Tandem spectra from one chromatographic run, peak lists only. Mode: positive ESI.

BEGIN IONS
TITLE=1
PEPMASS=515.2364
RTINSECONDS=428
103.858 36
105.001 118
106.992 33
115.020 272
119.022 34
120.100 42
133.030 121
143.017 999
143.089 34
144.025 110
145.008 113
161.027 137
212.103 35
214.942 34
END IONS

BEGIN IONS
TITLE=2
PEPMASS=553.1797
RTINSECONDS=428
181.050 919
285.114 480
293.141 839
300.358 799
304.240 699
420.182 619
519.344 659
550.625 999
550.710 720
551.098 600
551.317 819
551.350 579
551.387 879
551.625 659
END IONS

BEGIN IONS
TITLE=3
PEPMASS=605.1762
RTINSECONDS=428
204.839 145
334.198 171
349.866 153
371.361 153
418.254 145
418.352 156
471.242 156
537.390 999
537.530 156
538.402 440
539.393 316
539.437 207
603.334 196
603.407 766
END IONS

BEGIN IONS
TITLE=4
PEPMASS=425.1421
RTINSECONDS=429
151.071 546
156.829 772
159.118 716
173.014 885
175.062 999
196.020 659
241.123 528
248.165 509
321.281 697
332.120 641
349.170 678
385.254 546
418.205 622
423.218 584
END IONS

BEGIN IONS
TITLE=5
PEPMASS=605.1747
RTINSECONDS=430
109.059 180
223.163 215
269.874 180
278.180 188
382.653 184
419.215 171
452.212 166
458.063 206
505.356 254
537.393 999
538.399 386
539.402 254
603.299 219
603.406 592
END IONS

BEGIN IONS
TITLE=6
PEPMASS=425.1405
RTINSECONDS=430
157.016 975
184.886 880
309.277 880
380.394 999
END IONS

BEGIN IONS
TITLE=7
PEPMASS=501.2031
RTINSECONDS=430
161.049 856
181.133 999
255.731 317
295.090 761
306.138 523
310.209 714
333.140 666
353.378 428
369.144 587
390.290 682
395.905 698
421.055 412
437.245 555
499.201 602
END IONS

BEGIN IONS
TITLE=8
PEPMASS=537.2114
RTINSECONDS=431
123.122 325
193.116 275
223.112 287
261.154 287
299.179 293
300.147 287
337.243 306
369.201 999
384.208 287
405.022 350
445.722 381
467.001 387
469.917 275
478.990 281
END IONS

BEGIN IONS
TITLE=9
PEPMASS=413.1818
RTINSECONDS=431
96.088 999
109.102 901
124.979 622
125.064 770
131.089 622
182.897 688
255.244 655
275.824 590
277.234 852
326.953 753
341.169 639
364.915 606
378.389 704
408.422 934
END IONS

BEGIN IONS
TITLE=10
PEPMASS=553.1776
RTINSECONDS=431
137.087 275
179.138 479
197.080 326
298.371 459
312.288 316
415.211 377
419.232 306
449.242 449
476.441 377
550.623 336
551.315 387
551.348 928
551.413 347
551.612 999
END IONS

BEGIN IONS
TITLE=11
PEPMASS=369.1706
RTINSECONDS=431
143.015 223
233.164 118
269.097 171
283.188 473
311.146 394
315.154 434
324.332 999
367.193 565
367.242 513
END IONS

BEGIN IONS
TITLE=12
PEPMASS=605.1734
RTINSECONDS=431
143.013 189
149.050 198
184.886 172
282.281 189
298.973 273
312.210 224
334.959 251
372.282 220
442.765 180
537.392 999
538.397 286
557.621 180
561.410 189
603.401 255
END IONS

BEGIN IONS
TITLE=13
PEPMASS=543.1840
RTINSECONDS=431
180.943 280
183.067 280
184.894 318
203.028 350
203.820 331
219.001 286
222.984 286
231.002 331
250.972 280
348.319 337
487.307 299
531.250 286
536.363 305
540.405 999
END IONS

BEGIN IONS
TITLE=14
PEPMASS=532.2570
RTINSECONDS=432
115.020 565
124.118 762
135.005 539
138.820 855
143.017 999
144.017 434
184.894 447
187.096 657
270.319 539
368.292 447
369.190 460
431.269 447
529.399 434
530.292 473
END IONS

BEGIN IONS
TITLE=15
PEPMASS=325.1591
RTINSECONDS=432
98.975 539
134.935 517
152.840 494
162.954 999
164.929 505
167.864 539
178.942 573
180.946 517
186.943 505
190.937 685
221.978 505
230.996 528
238.894 685
276.079 696
END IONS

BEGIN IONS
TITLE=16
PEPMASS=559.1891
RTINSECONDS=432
135.047 934
158.155 999
281.222 673
281.302 652
290.265 630
301.214 825
333.133 652
340.188 630
420.198 977
433.011 738
555.878 869
557.198 543
557.348 999
557.415 717
END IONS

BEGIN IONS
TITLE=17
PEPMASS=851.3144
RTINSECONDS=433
143.017 214
185.886 179
189.113 175
293.059 175
335.221 423
339.340 236
515.921 196
537.392 999
538.394 362
539.375 284
705.628 175
807.842 175
808.103 240
848.534 179
END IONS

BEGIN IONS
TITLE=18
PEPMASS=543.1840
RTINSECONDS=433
158.950 698
160.946 999
162.937 698
163.148 745
196.918 809
232.957 729
273.045 809
277.056 714
304.980 872
331.108 777
439.337 809
540.391 856
540.547 809
541.387 840
END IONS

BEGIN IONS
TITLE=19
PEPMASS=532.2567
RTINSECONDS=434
115.019 460
117.018 182
143.016 999
161.027 379
195.018 198
213.142 272
216.986 176
234.997 171
273.206 182
275.002 182
371.139 171
386.177 166
487.509 283
525.299 208
END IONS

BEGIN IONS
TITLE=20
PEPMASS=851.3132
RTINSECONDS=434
158.968 111
186.897 129
288.224 119
322.321 126
337.104 319
369.286 114
472.912 116
519.390 111
537.390 999
537.450 114
538.392 274
747.371 116
836.311 116
848.042 109
END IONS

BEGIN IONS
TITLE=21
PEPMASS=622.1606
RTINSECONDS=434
97.064 589
166.936 367
199.159 521
240.961 384
242.956 931
243.956 444
411.152 487
508.337 572
537.394 922
538.405 427
575.848 367
579.332 999
589.902 376
620.452 435
END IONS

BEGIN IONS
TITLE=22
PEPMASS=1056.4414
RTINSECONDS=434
537.393 999
538.397 917
539.278 11
539.397 340
540.395 111
541.387 20
END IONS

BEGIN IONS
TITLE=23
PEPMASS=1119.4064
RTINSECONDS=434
226.948 93
229.137 100
336.925 115
393.865 105
441.815 90
494.729 112
503.073 90
537.391 999
538.397 633
539.398 93
558.256 125
602.401 95
602.571 98
761.079 115
END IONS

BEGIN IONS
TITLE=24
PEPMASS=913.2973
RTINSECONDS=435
221.978 48
226.829 49
243.072 48
244.943 47
299.186 49
300.130 46
318.210 61
359.122 56
399.211 999
400.213 200
401.209 142
537.397 167
539.396 72
911.632 65
END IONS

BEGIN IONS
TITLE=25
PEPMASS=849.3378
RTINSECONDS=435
125.131 180
129.991 180
131.984 197
177.087 189
184.889 167
188.039 180
217.007 171
283.929 167
335.181 223
342.943 189
504.958 159
537.391 999
538.389 626
539.399 489
END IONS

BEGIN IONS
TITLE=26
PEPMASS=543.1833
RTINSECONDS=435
143.030 536
179.039 558
180.944 473
182.943 494
209.918 473
218.984 999
219.011 505
231.965 589
263.055 494
282.131 620
342.262 473
388.849 505
460.132 484
540.379 610
END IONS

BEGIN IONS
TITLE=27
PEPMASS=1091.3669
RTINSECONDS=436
158.958 177
226.955 181
240.955 310
242.961 222
371.158 302
409.146 785
411.147 322
412.135 181
463.301 185
577.337 999
578.340 540
579.336 519
580.330 495
857.527 205
END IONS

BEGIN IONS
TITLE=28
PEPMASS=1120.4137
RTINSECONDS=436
164.064 97
274.923 109
329.124 102
351.853 104
396.175 135
474.112 99
479.091 94
486.231 99
527.450 90
537.392 999
538.392 305
539.390 312
543.207 92
557.866 90
END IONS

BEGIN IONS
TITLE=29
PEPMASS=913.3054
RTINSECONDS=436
132.045 76
156.138 72
197.984 65
310.791 59
334.831 84
398.206 59
398.353 61
399.210 999
400.212 227
401.208 194
455.167 68
494.007 67
537.395 86
538.396 88
END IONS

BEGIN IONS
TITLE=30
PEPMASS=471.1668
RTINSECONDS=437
116.055 717
130.997 804
141.087 565
172.114 565
181.946 826
208.070 999
211.015 587
283.262 956
469.274 587
END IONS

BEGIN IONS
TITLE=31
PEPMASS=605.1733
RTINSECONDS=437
184.889 153
333.125 167
369.197 150
392.046 150
420.292 164
471.852 185
537.393 999
538.395 146
539.400 216
540.399 160
576.368 171
577.118 146
603.398 258
603.451 191
END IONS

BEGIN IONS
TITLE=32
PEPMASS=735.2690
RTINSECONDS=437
159.055 872
163.079 799
175.955 890
221.071 799
226.943 799
230.911 727
235.067 963
261.228 890
311.946 763
405.186 817
507.027 763
537.384 690
538.379 690
539.411 999
END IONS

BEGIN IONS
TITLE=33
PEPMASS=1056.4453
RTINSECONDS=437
369.207 12
537.393 792
538.398 999
539.395 403
540.396 73
541.393 18
END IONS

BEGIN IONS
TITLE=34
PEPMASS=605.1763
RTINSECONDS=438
207.004 245
297.100 183
414.664 196
415.231 174
430.744 170
537.281 187
537.389 999
537.484 210
538.394 317
539.393 227
540.410 183
573.343 210
603.398 227
603.443 352
END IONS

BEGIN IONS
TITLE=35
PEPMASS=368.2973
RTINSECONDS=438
115.961 784
126.007 999
190.935 901
231.226 686
252.106 823
276.923 901
324.332 607
338.183 568
361.979 98
END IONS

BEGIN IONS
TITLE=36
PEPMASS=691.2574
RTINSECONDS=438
243.941 450
256.234 490
306.048 500
324.228 509
338.695 519
369.197 400
423.153 380
479.539 470
537.394 999
574.911 519
588.857 370
649.421 400
675.592 420
682.802 370
END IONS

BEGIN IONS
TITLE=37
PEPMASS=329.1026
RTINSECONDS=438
130.991 285
144.938 292
156.020 326
162.937 374
179.034 272
180.951 999
182.954 367
194.924 292
213.015 285
222.972 265
224.002 387
224.968 265
273.065 292
327.385 272
END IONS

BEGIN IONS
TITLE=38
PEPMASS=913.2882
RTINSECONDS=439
130.988 250
226.931 228
265.962 250
266.992 250
313.805 233
352.798 217
371.898 239
399.210 999
399.267 212
402.235 299
525.869 217
537.403 538
550.757 244
717.494 239
END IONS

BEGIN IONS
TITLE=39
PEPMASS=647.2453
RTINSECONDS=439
106.951 931
115.091 948
121.020 881
134.991 863
135.044 948
153.005 762
171.007 643
293.894 677
375.299 643
511.910 694
537.391 999
562.408 728
644.082 796
644.455 762
END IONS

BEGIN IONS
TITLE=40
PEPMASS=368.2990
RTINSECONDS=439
114.847 829
142.158 680
200.143 723
213.067 999
222.931 680
240.231 786
252.814 106
268.973 765
269.133 744
284.294 680
286.012 871
324.163 765
354.052 701
END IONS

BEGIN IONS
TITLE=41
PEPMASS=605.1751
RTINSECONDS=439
158.965 182
293.148 196
407.718 192
417.681 210
437.683 192
479.300 192
484.367 187
537.389 999
538.394 319
543.369 287
547.371 192
603.327 219
603.443 488
603.500 192
END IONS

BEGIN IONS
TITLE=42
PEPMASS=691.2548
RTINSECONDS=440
139.106 644
182.080 660
265.965 596
456.833 580
469.201 580
527.970 693
537.119 677
537.387 580
614.063 999
659.380 628
663.941 902
689.021 677
689.271 612
689.499 612
END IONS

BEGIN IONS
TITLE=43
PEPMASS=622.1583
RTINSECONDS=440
188.156 474
189.047 556
222.987 618
240.953 433
242.960 927
261.028 464
335.112 536
344.201 546
537.396 999
577.324 525
579.368 546
584.871 443
619.460 577
620.395 453
END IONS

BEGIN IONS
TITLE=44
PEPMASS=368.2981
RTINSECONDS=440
128.152 966
155.010 655
183.080 999
188.069 622
204.096 737
215.096 573
233.076 982
238.126 769
261.157 835
283.031 900
297.162 786
324.342 819
341.121 720
350.343 720
END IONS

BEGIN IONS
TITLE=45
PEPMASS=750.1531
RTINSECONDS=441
107.968 133
236.159 104
240.966 198
371.162 138
478.851 117
538.412 205
617.817 120
654.417 109
691.452 107
709.376 999
709.689 130
710.388 190
711.374 177
712.389 112
END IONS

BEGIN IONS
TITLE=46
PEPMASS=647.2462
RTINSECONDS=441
121.008 553
130.158 999
137.009 658
152.997 646
171.021 776
276.162 752
306.906 646
322.163 658
331.127 529
337.967 541
561.405 611
605.408 599
626.021 553
645.426 576
END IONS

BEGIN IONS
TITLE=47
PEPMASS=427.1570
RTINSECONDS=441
113.139 151
121.103 494
127.109 525
161.070 363
213.125 272
224.053 172
239.140 434
250.179 303
285.070 101
311.292 999
354.003 333
372.836 303
387.175 474
425.301 252
END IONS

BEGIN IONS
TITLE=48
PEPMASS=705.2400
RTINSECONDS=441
129.997 821
158.970 725
226.950 999
265.968 548
297.701 612
310.837 677
362.926 805
373.155 677
400.286 805
537.377 596
553.258 645
600.063 902
604.429 532
702.681 725
END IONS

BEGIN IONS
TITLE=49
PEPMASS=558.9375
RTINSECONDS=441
152.940 634
158.880 826
206.995 614
208.036 941
218.928 653
281.285 634
317.072 730
386.145 614
389.308 672
427.302 999
517.228 711
542.367 691
556.446 711
557.419 788
END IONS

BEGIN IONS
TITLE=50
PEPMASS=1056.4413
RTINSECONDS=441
537.283 14
537.395 999
537.626 15
538.168 11
538.396 870
538.549 10
538.696 12
539.396 364
540.394 114
541.396 21
END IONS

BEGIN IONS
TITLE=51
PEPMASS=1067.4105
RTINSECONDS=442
216.919 149
226.950 166
320.936 149
388.837 149
461.914 160
537.393 708
538.391 395
539.407 212
551.409 309
553.253 340
553.367 999
554.262 198
554.366 343
555.374 458
END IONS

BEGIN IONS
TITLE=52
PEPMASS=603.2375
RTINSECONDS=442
150.140 189
175.908 189
219.146 159
267.978 159
274.148 206
302.864 163
455.159 171
491.331 159
517.363 236
535.566 262
537.393 999
538.399 381
542.344 227
573.362 171
END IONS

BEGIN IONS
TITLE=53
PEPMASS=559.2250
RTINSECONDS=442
104.882 659
135.005 779
200.958 799
283.252 819
389.367 999
414.109 659
421.260 640
426.344 759
503.368 699
536.566 619
543.402 640
557.367 640
557.442 640
559.229 719
END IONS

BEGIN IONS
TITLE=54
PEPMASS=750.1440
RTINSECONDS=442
138.916 161
147.117 200
211.113 154
539.414 172
662.491 158
693.340 448
695.335 437
704.413 158
709.382 999
709.938 175
710.124 190
710.387 433
711.383 691
712.387 311
END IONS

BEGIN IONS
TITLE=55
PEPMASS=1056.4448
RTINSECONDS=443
369.201 15
537.394 999
537.577 11
538.396 670
539.396 327
539.475 13
540.393 141
541.397 19
END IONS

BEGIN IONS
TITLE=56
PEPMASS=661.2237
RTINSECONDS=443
232.973 728
257.944 796
309.260 644
322.306 627
361.354 559
371.139 593
403.138 627
425.203 576
498.006 965
537.410 999
538.407 711
570.672 576
659.263 779
659.436 576
END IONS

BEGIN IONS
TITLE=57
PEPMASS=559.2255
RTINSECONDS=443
159.118 633
197.013 899
215.096 566
237.073 566
282.274 666
319.803 649
328.294 766
420.222 999
429.325 649
454.110 666
481.267 699
494.260 883
510.466 666
555.902 649
END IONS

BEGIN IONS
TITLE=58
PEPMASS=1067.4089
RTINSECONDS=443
138.037 183
173.095 172
300.227 191
458.140 172
537.393 879
538.400 292
538.804 195
539.484 195
544.348 202
551.433 340
553.254 310
553.370 999
554.363 685
555.376 217
END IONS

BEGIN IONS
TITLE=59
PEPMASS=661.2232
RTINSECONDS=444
119.046 506
184.890 933
240.950 520
252.879 573
286.712 533
300.109 799
310.304 733
490.413 480
505.276 440
519.335 599
519.367 613
537.396 999
657.562 506
659.456 573
END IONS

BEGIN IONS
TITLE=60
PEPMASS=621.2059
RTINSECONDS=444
125.104 486
168.941 720
183.064 459
236.948 423
240.960 837
242.954 774
435.803 477
537.384 594
570.520 603
577.340 423
579.343 423
579.377 477
580.333 540
619.427 999
END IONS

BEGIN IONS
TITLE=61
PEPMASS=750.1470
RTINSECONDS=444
245.021 139
373.928 181
401.134 168
401.178 145
487.206 152
497.384 149
693.328 181
693.351 230
695.362 200
709.379 999
710.187 149
710.379 656
711.375 446
712.383 242
END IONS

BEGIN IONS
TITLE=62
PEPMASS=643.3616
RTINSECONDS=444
106.010 500
117.920 373
121.014 999
130.158 468
155.021 817
283.148 444
283.261 690
297.275 380
373.297 396
387.135 404
391.304 428
429.230 396
640.388 769
640.915 420
END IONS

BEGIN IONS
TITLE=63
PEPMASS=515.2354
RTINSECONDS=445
105.001 174
115.023 294
119.016 116
134.036 101
142.089 99
143.015 999
144.019 138
145.014 116
161.067 111
317.167 107
345.188 105
347.770 101
372.060 118
513.722 101
END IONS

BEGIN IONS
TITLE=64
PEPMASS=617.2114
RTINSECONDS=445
168.938 328
171.082 365
231.999 313
240.958 999
242.955 328
310.297 328
409.141 895
475.812 306
547.357 306
577.332 485
578.342 373
578.374 358
579.327 373
584.794 365
END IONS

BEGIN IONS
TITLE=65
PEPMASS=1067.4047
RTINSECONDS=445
264.927 255
307.875 197
338.355 197
354.989 206
370.430 188
517.518 193
537.389 784
538.398 229
551.410 408
552.405 246
553.365 999
554.372 493
555.365 197
608.120 246
END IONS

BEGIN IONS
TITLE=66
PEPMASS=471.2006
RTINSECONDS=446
116.059 812
157.104 749
158.020 609
172.112 999
173.113 640
184.888 687
203.202 531
204.136 609
218.069 702
239.051 702
312.137 562
348.267 702
415.698 812
469.292 546
END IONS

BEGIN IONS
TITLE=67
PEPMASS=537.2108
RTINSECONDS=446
149.875 591
163.110 409
175.093 454
299.169 491
366.728 481
369.204 999
372.763 400
374.464 418
408.282 472
414.466 509
437.917 472
457.557 427
461.298 400
475.252 400
END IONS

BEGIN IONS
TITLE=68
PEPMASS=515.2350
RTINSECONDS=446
105.000 335
106.002 112
115.022 392
119.014 112
133.034 207
134.036 152
143.017 999
144.019 359
145.014 162
184.894 209
212.086 105
446.282 109
512.397 117
513.415 126
END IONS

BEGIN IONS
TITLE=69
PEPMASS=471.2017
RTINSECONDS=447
116.049 367
135.079 367
162.912 320
166.865 320
172.111 999
173.116 471
208.163 443
209.154 339
283.044 301
306.132 311
376.176 377
384.720 443
416.705 358
471.200 330
END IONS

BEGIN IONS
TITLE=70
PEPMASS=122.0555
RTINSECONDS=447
106.060 659
106.078 603
107.027 697
107.072 528
108.076 999
END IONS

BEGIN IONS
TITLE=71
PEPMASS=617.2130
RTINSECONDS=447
162.952 550
166.942 572
180.962 640
181.949 494
213.227 505
234.955 550
240.964 999
295.839 629
329.117 505
411.134 550
426.246 673
537.380 550
549.222 572
584.362 606
END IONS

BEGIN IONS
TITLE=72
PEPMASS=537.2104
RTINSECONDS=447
182.892 594
189.009 553
220.120 743
272.325 580
280.085 635
369.215 999
374.814 608
410.387 608
432.651 580
465.247 608
479.661 608
485.897 648
503.323 594
506.803 621
END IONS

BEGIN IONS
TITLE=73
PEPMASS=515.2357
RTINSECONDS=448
104.999 264
105.041 54
115.021 192
120.015 74
128.949 67
133.033 139
143.017 999
144.027 101
145.018 104
215.032 53
217.966 65
293.178 56
445.361 83
477.210 63
END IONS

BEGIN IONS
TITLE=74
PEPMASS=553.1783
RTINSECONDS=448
121.068 505
211.990 358
226.964 347
257.995 326
321.920 494
386.044 347
465.247 305
527.317 273
550.383 379
550.632 841
551.299 294
551.353 568
551.409 294
551.635 999
END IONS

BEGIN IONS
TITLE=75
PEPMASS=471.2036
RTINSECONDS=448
116.051 583
154.132 683
172.114 816
173.105 716
174.125 999
184.884 782
195.836 666
220.152 716
239.060 666
250.062 632
279.043 782
347.402 666
371.227 616
469.369 666
END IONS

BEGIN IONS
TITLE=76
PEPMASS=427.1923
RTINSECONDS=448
158.960 372
232.982 607
235.965 901
311.286 588
312.291 666
313.062 568
357.141 764
371.166 842
382.131 882
385.176 607
400.955 999
END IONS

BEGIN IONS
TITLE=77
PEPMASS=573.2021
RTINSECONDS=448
129.993 722
200.851 758
378.212 518
425.182 999
439.742 574
505.316 703
506.350 740
540.339 795
540.853 703
570.339 648
570.397 518
570.463 740
571.329 537
571.438 500
END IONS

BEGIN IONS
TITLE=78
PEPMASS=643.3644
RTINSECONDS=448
121.006 453
137.008 999
153.007 398
171.011 367
184.892 351
193.191 359
237.199 421
255.234 390
283.273 367
374.296 406
391.304 546
475.330 351
625.573 382
640.411 351
END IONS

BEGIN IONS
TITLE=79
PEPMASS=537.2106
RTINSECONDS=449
107.966 286
158.967 286
184.894 286
300.927 303
369.210 999
373.758 275
402.942 297
403.169 247
414.266 275
454.051 264
479.504 370
481.223 247
487.315 241
531.651 241
END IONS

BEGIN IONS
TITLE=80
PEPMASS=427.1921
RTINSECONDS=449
151.946 413
158.967 426
168.907 706
185.883 280
283.104 400
309.276 666
311.287 999
329.102 320
341.198 440
385.273 320
386.172 413
401.222 719
401.931 373
415.065 67
END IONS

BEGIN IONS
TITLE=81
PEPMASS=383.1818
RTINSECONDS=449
183.115 736
193.077 999
204.993 920
291.993 552
325.336 868
341.290 999
END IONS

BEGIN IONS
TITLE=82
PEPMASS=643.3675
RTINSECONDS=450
104.905 417
121.016 469
129.984 382
137.009 999
139.031 565
153.001 938
155.010 495
157.051 382
171.016 374
181.066 365
358.258 408
377.310 469
610.354 400
641.427 382
END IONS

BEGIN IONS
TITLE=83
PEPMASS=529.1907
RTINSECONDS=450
115.024 678
133.033 999
150.125 678
158.955 754
165.060 999
219.120 735
245.123 754
252.880 697
260.958 716
297.131 678
339.839 660
483.404 735
497.854 660
526.334 848
END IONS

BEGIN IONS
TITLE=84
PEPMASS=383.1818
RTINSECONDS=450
97.099 903
139.005 461
160.915 634
161.130 557
207.084 557
324.320 999
366.815 288
END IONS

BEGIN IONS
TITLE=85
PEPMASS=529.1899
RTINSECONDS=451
143.017 999
182.897 360
184.883 581
291.178 360
301.210 465
302.856 348
316.972 383
471.363 476
487.306 372
496.319 511
501.360 337
520.460 325
524.659 337
525.991 372
END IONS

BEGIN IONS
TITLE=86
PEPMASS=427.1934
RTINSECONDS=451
105.072 202
158.068 383
158.962 425
183.943 383
186.136 319
207.155 446
240.163 266
258.017 446
311.294 999
358.729 446
385.176 298
411.310 468
425.461 117
END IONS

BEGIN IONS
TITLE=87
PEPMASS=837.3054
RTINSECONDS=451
182.962 621
226.947 969
253.099 636
324.163 893
324.324 681
325.167 591
327.223 742
341.095 651
346.790 591
386.180 651
392.830 666
427.861 621
431.897 757
537.404 999
END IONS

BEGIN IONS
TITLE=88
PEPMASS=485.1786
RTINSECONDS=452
129.990 806
146.929 508
297.141 754
385.442 631
406.204 772
419.268 561
440.243 841
440.360 929
445.449 631
481.952 473
482.350 245
482.787 999
482.827 561
END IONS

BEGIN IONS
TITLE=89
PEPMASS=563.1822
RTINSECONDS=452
158.845 808
224.926 602
226.946 676
247.898 632
274.953 500
319.205 794
383.931 837
484.420 500
485.086 735
515.329 647
532.383 544
547.375 544
548.881 500
561.394 999
END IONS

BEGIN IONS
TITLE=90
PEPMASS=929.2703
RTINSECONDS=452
110.862 282
116.057 494
172.114 293
197.976 250
216.922 250
229.125 244
359.880 250
415.191 999
416.187 407
417.184 440
418.185 445
537.397 825
538.388 532
539.397 423
END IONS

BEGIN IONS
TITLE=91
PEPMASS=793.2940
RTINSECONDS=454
158.960 999
216.913 571
226.949 571
228.156 656
277.162 514
312.165 656
371.166 614
373.924 556
437.184 599
538.423 571
614.946 742
649.067 614
708.481 571
722.884 728
END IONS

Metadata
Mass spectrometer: maXis
Run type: standard
Method: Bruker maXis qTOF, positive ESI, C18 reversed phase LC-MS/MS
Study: NIH Natural Products Library
